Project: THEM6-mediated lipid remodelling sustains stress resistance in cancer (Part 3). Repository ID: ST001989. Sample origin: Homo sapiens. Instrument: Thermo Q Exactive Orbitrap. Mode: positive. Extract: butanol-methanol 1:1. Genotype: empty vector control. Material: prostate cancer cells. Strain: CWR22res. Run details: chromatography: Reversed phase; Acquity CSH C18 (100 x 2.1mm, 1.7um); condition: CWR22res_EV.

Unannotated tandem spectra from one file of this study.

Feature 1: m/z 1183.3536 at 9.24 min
dominant: [184.073]
intermediate: [605.549, 786.592]
minor: [348.045, 422.424, 606.548]

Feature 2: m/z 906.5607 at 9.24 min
dominant: [749.502, 808.577]
intermediate: [79.968, 86.096, 208.893, 248.083, 546.631, 625.507, 842.406]

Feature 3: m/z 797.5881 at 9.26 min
dominant: [184.073]
minor: [86.096, 146.981, 185.076, 625.514, 749.499, 786.594]

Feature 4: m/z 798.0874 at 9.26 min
dominant: [184.073]
minor: [86.096, 146.981, 185.076, 625.513, 626.518, 749.496, 750.503, 787.604]

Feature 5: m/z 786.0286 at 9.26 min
dominant: [184.073]

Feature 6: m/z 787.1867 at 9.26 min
dominant: [184.073]
minor: [185.076]

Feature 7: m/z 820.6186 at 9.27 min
dominant: [184.073]
minor: [91.292, 151.250, 795.667]

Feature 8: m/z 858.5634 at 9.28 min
dominant: [184.073]
intermediate: [760.590]
minor: [165.994, 240.928, 251.289, 263.069, 378.094, 492.714, 579.036]

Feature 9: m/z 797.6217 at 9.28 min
dominant: [184.073]
minor: [86.096, 146.981, 185.076, 625.510, 749.503, 786.591, 797.619]

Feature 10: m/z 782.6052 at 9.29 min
dominant: [184.073]
minor: [86.096, 146.981, 577.517, 599.499, 723.489]

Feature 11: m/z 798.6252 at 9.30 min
dominant: [184.073]
minor: [86.096, 185.076, 186.077, 196.072, 636.557, 656.681]

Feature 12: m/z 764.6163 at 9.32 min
dominant: [184.073]
intermediate: [387.289]
minor: [71.100, 95.085, 185.076, 186.077, 378.276, 445.977, 450.033, 491.925, 520.502, 623.533, 707.502, 764.605]

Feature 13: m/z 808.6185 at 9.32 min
dominant: [146.981, 184.073]
intermediate: [86.096, 625.516, 749.507]
minor: [155.872, 229.104, 260.738, 414.252, 603.529]

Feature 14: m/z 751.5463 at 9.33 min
dominant: [184.073]
intermediate: [185.076, 186.077]
minor: [91.054, 95.085, 179.848, 187.080, 359.258, 360.258, 364.259, 387.287, 388.292, 392.288, 610.519]

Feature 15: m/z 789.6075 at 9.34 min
dominant: [184.073]
intermediate: [185.076, 186.077]
minor: [187.081, 789.605]

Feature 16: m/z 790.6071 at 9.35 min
dominant: [605.548]
minor: [95.085, 97.101, 184.073, 185.076, 186.077, 265.251, 339.290, 341.305, 352.284]

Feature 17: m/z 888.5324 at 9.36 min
dominant: [605.548]
intermediate: [113.097, 382.783, 876.820, 883.985]
minor: [73.063, 265.250]

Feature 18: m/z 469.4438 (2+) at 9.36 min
dominant: [341.351]
intermediate: [69.811, 72.247, 84.028, 90.680, 131.715, 134.244, 155.983, 235.993, 240.384, 268.297, 469.438, 853.782]

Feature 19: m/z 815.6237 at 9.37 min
dominant: [184.073]
intermediate: [185.076, 186.078]
minor: [561.392, 616.040, 652.490, 770.624]

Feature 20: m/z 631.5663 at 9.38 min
dominant: [341.304, 631.561]
intermediate: [90.984, 200.058, 217.859]

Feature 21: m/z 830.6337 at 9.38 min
dominant: [184.073]
intermediate: [786.605]
minor: [110.129, 200.146, 798.706]

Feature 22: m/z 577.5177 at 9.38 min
dominant: [82.084, 91.293, 103.637, 198.119, 242.554, 381.138]
intermediate: [51.218, 62.528, 84.697, 85.483]

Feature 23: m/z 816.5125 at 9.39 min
dominant: [577.517, 631.564]
minor: [184.073, 198.957, 301.112, 337.271, 446.411, 650.175, 809.715]

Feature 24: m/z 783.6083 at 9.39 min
dominant: [184.073]
intermediate: [600.501]
minor: [146.982, 185.076, 215.830, 226.932, 383.793, 493.655, 724.494]

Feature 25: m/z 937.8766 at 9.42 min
dominant: [341.351]
intermediate: [106.095, 135.878, 345.887, 468.182, 648.860, 651.578, 708.652]

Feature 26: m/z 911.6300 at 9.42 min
dominant: [634.571]
intermediate: [342.305, 495.420, 632.563, 633.565, 760.173]
minor: [343.302, 381.090, 427.925, 533.514]

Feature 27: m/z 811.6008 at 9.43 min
dominant: [184.073]
minor: [96.947, 128.066, 130.152, 150.086, 185.076, 196.798]

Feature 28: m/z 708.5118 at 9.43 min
dominant: [551.327, 607.386, 663.448]
intermediate: [60.915, 69.917, 88.946, 220.221, 511.503]

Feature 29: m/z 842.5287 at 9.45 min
dominant: [603.532]
intermediate: [565.553, 657.577]
minor: [183.232, 254.746]

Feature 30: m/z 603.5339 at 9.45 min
dominant: [101.848, 150.060, 234.121, 363.011, 479.980, 500.264, 523.707, 526.835, 588.490, 603.534]

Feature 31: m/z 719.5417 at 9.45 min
dominant: [184.073]
intermediate: [578.521]
minor: [185.076]

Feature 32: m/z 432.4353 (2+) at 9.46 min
dominant: [432.434]
intermediate: [91.293, 310.274]
minor: [69.744, 72.058, 85.474, 270.806, 291.700, 449.807, 543.557, 618.252, 633.217]

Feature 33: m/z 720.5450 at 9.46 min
dominant: [184.073]
intermediate: [185.076]
minor: [186.077, 579.524]

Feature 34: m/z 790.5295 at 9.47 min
dominant: [605.548]
intermediate: [164.008, 184.073, 649.513]
minor: [81.069, 95.085, 120.966, 185.077, 186.077, 265.253, 341.304, 627.529, 747.487, 790.531]

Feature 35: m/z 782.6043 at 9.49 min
dominant: [184.073]
minor: [65.033, 100.856, 146.981, 229.921, 459.979, 568.931, 599.497, 630.941, 641.549, 769.595]

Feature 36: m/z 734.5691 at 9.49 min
dominant: [184.073]
minor: [185.076, 734.560]

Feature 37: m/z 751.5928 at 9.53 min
dominant: [184.072]
intermediate: [185.076, 186.077]
minor: [135.062, 219.156, 271.886, 546.680]

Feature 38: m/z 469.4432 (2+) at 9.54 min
dominant: [341.351]
intermediate: [104.176, 322.044, 384.288, 399.710, 469.445, 563.156]

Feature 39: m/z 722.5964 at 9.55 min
dominant: [184.073]
intermediate: [185.076]
minor: [186.077, 722.594]

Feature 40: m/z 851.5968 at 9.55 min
dominant: [591.565]
intermediate: [71.086, 149.915, 184.072]

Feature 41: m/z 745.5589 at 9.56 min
dominant: [184.073]
minor: [185.076, 604.536]

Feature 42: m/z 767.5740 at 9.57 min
dominant: [708.500]
intermediate: [104.970, 146.981, 164.971, 696.070]

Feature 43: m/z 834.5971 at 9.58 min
dominant: [651.528, 834.588]
intermediate: [86.096, 146.982, 184.073, 230.965, 236.808, 252.256, 268.918, 578.650, 691.141, 735.367]

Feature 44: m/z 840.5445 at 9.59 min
dominant: [184.073, 683.490, 742.572]
intermediate: [86.101, 146.981, 206.096, 384.300]
minor: [78.075]

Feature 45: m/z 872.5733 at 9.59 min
dominant: [184.073]
minor: [80.059, 145.142, 345.216, 774.594]

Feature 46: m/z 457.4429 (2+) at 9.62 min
dominant: [341.352, 457.441]
intermediate: [71.332, 83.230, 91.294, 93.619, 129.785, 152.234, 224.578, 268.300, 296.469, 314.294, 360.288, 554.706]

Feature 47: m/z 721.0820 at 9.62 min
dominant: [184.073]
minor: [185.076]

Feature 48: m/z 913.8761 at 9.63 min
dominant: [341.351, 702.844, 913.876]
intermediate: [152.910, 397.280, 730.043, 863.008]

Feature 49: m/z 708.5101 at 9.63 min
dominant: [607.396]
intermediate: [71.076, 138.146, 314.914, 392.448, 550.326, 642.552]

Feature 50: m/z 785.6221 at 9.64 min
dominant: [184.073]
intermediate: [185.076]
minor: [215.968, 242.991, 254.158, 289.055, 556.345, 563.357]

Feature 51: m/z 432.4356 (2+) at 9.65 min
dominant: [432.435]
intermediate: [268.298, 310.273]
minor: [63.314, 94.747, 95.380, 198.074, 228.749, 305.815, 333.680, 361.745, 446.322]

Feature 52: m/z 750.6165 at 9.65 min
dominant: [184.073, 186.077]
intermediate: [185.076]
minor: [70.885, 98.077, 124.151, 162.944, 187.079, 194.768, 432.685, 529.600, 636.479]

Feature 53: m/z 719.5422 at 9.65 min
dominant: [184.073]
minor: [95.109, 115.842, 185.076, 215.866, 371.909, 481.347, 578.519]

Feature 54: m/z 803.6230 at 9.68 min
dominant: [184.072]
intermediate: [185.076, 186.077]
minor: [56.063, 302.230, 620.608]

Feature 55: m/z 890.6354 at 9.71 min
dominant: [264.267]
intermediate: [64.011, 169.797, 284.849, 430.196, 517.755, 556.535, 703.923, 788.297, 792.662]

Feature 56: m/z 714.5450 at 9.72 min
dominant: [351.288]
intermediate: [204.897, 364.260, 517.301, 523.660, 533.424, 697.057]

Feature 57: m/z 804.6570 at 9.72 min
dominant: [184.072, 619.564]
intermediate: [746.598]
minor: [77.989, 400.233]

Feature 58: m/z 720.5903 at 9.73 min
dominant: [184.073]
minor: [720.587]

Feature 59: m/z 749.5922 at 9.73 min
dominant: [184.073]
intermediate: [185.076, 186.077, 313.272, 314.276, 552.504]
minor: [187.081, 551.501]

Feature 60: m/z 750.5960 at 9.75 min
dominant: [184.073, 314.276]
intermediate: [185.076, 186.077, 313.273, 315.278, 552.506, 553.506]
minor: [76.983, 577.556]

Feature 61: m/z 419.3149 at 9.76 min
dominant: [71.085, 85.101, 149.023]
intermediate: [57.070]

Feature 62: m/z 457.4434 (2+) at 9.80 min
dominant: [341.350, 457.443]
intermediate: [100.954, 133.260, 229.749, 268.300, 314.294, 314.794, 342.353, 360.288, 535.957]
minor: [69.070, 148.921, 150.563]

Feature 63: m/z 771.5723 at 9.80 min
dominant: [184.073]
intermediate: [185.076, 630.551]

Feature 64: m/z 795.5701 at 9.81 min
dominant: [654.552]
intermediate: [184.073, 736.524]
minor: [107.933, 146.982, 251.970, 416.186, 447.165, 609.077]

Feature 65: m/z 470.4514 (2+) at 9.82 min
dominant: [268.299, 327.302, 341.352, 470.446, 545.500]
intermediate: [76.104, 77.444, 94.807, 159.189, 399.019, 432.525, 774.002]

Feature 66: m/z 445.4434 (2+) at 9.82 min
dominant: [445.443]
intermediate: [91.292, 314.328, 336.289, 341.349, 436.440, 436.938, 627.263]
minor: [92.119, 92.161, 185.188, 222.873, 250.604, 386.717]

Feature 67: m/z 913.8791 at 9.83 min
dominant: [341.351, 627.580, 636.589]
intermediate: [87.943, 406.974, 549.139, 910.913, 913.867]

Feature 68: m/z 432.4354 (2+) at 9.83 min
dominant: [432.435]
minor: [89.312, 91.294, 94.743, 119.085, 133.085, 137.704, 176.719, 289.562, 299.588, 310.273, 341.353, 423.429, 722.454]

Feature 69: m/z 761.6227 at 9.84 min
dominant: [184.073]
minor: [185.077]

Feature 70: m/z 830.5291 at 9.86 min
dominant: [184.073, 591.533, 645.573]
intermediate: [66.938, 93.082, 95.960, 191.906, 453.803]

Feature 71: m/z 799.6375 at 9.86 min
dominant: [184.073]
minor: [125.913, 185.076, 524.743, 737.358, 799.627]

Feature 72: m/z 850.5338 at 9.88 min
dominant: [361.273]
intermediate: [227.751, 392.288, 425.389, 461.070, 479.151, 480.410]

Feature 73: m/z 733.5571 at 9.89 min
dominant: [184.073, 592.537]
minor: [53.963, 71.086, 87.977, 95.085, 105.007, 185.076, 591.437, 591.533, 657.711, 665.418]

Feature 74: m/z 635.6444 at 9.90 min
dominant: [635.642]
minor: [51.031, 124.990, 134.092, 149.998, 217.182, 234.158, 303.138, 459.560, 515.933, 548.566]

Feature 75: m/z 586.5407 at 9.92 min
dominant: [52.926, 133.039, 139.131, 207.994, 324.298, 332.866, 404.858, 448.432]

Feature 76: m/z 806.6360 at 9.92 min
dominant: [184.073]
intermediate: [762.591]
minor: [68.058, 218.232, 218.943, 231.790, 271.887]

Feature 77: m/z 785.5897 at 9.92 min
dominant: [184.073]
minor: [146.981]

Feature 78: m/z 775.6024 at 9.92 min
dominant: [184.073]
intermediate: [185.076]
minor: [129.071, 186.077, 299.355, 356.146, 398.032, 497.755, 775.613]

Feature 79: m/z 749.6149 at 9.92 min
dominant: [184.073]
intermediate: [185.076, 186.077]
minor: [153.022, 278.202]

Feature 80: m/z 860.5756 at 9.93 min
dominant: [184.073]
intermediate: [762.602]
minor: [81.102, 112.922, 156.010, 410.872, 479.340, 811.289, 833.566]

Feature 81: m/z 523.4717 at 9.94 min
dominant: [258.050, 330.260, 366.440, 481.223, 523.470]
intermediate: [174.025]

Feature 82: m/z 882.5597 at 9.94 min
dominant: [725.502, 784.573]
intermediate: [86.096, 93.102, 146.982, 164.180, 242.299, 274.808, 275.771, 352.148, 393.350, 409.157, 601.510]

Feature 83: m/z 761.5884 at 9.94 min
dominant: [184.073]
minor: [185.076]

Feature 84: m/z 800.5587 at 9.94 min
dominant: [184.073]

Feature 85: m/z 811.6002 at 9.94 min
dominant: [184.072, 628.530, 811.601]
intermediate: [71.066, 81.869, 86.096, 143.072, 146.981, 185.078, 223.226, 310.349, 504.102, 602.018, 752.519]

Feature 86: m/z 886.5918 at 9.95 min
dominant: [184.073]
intermediate: [788.606]
minor: [123.916, 236.871, 338.839, 661.043, 673.287, 811.835]

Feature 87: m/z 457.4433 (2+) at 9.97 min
dominant: [91.293, 341.352, 457.443]
intermediate: [85.853, 124.915, 232.670, 268.298, 424.743, 455.322, 487.962, 595.694, 830.474, 839.465]

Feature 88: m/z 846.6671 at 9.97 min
dominant: [184.073]
intermediate: [788.613]
minor: [201.092, 241.130, 278.712, 758.955]

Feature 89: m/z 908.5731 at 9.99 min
dominant: [810.597]
intermediate: [627.529, 751.525]
minor: [71.068, 86.096, 146.981, 147.996, 161.903, 171.919, 269.084, 436.208, 729.747]

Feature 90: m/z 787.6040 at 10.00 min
dominant: [184.073]
minor: [86.097, 98.046, 129.899, 146.982, 185.077, 297.144, 325.349, 410.279, 507.479, 575.150, 637.102, 675.067]

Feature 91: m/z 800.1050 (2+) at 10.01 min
dominant: [184.073]
intermediate: [788.614, 789.616, 810.595, 811.599]
minor: [146.981, 185.076, 605.552, 606.551, 627.532, 628.532, 751.521, 752.524, 812.608]
